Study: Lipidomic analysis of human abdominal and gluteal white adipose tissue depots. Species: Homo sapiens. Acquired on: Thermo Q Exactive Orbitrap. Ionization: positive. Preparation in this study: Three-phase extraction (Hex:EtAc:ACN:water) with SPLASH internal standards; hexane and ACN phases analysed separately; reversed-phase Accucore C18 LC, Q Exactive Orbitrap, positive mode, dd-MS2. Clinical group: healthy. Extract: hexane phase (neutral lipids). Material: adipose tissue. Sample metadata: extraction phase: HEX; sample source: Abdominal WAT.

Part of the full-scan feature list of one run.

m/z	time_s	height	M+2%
300.2023	947	1.0e5	-
744.5628	947	9.8e4	-
686.4406	947	9.7e4	-
308.2802	947	8.8e4	-
810.6626	950	9.5e5	-
815.6179	950	7.0e5	-
393.2992	950	5.1e5	-
437.8761	950	2.4e5	-
469.3301	950	1.3e5	-
834.6136	950	1.1e5	-
738.6249	950	1.1e5	-
478.8449	950	1.1e5	-
417.3464	950	9.6e4	-
556.8612	952	2.6e5	-
422.8825	952	1.8e5	-
490.8704	952	1.1e5	-
422.3270	952	1.1e5	-
488.8736	955	3.4e5	-
336.1292	955	1.5e5	-
364.3427	955	8.9e4	-
620.6352	960	1.6e6	-
810.7186	960	6.0e5	-
642.6174	960	5.7e5	-
815.6729	960	5.1e5	-
918.7260	960	2.8e5	-
943.7370	960	1.5e5	-
753.6018	963	4.8e5	-
749.6492	963	4.7e5	-
822.7198	963	1.2e5	-
701.2564	963	1.2e5	-
256.2640	963	1.2e5	-
980.2791	966	1.4e6	83
733.5636	966	7.0e5	-
718.5949	966	5.8e5	-
848.6769	966	4.8e5	-
493.4257	966	3.7e5	-
812.7319	966	3.2e5	-
817.6873	966	2.5e5	-
874.7498	966	1.8e5	-
369.8884	966	1.8e5	-
715.5200	966	1.4e5	-
822.6612	968	3.9e5	-
521.4574	968	2.7e5	-
651.8679	968	1.3e5	-
854.7452	971	8.2e5	28
817.6334	971	6.4e5	-
467.4104	971	4.5e5	-
883.6784	971	4.3e5	-
714.6495	971	3.3e5	-
859.7027	971	2.8e5	-
519.4415	971	2.5e5	-
953.7214	971	1.6e5	-
823.7589	971	1.4e5	-
674.4123	971	1.3e5	-
813.6818	974	9.3e5	-
937.7490	974	8.9e5	23
439.3794	974	5.7e5	-
935.7096	974	4.3e5	-
465.3945	974	3.1e5	-
754.6548	974	2.9e5	-
495.4417	974	2.5e5	-
848.7348	974	1.7e5	-
809.7055	974	1.7e5	-
793.5755	976	9.8e5	-
736.5777	976	5.2e5	-
736.5912	976	3.8e5	-
857.6629	976	3.7e5	-
927.7034	976	3.1e5	-
529.4622	976	1.8e5	-
547.4729	976	1.6e5	-
799.5623	976	1.5e5	-
829.6323	979	1.6e6	-
911.7342	979	1.5e6	18
845.6062	979	5.7e5	-
852.7066	979	4.6e5	-
636.6296	979	4.3e5	-
491.4107	979	2.6e5	-
835.6035	979	2.5e5	-
956.7930	979	2.4e5	-
603.5350	979	1.8e5	-
277.1287	979	1.6e5	-
767.5632	982	8.5e5	-
909.6946	982	6.4e5	-
423.1996	982	3.8e5	-
808.7024	982	3.7e5	-
774.5467	982	1.7e5	-
640.5876	982	1.1e5	-
880.7604	985	1.1e6	-
437.3630	985	8.8e5	-
806.6870	985	6.4e5	-
411.3474	985	5.9e5	-
577.5201	985	5.8e5	-
780.6709	985	5.2e5	-
523.4732	985	2.9e5	-
281.2480	985	2.6e5	-
271.2273	985	2.3e5	-
734.5637	985	2.2e5	-
800.5641	985	2.1e5	-
826.5799	985	2.0e5	-
736.7341	985	1.8e5	-
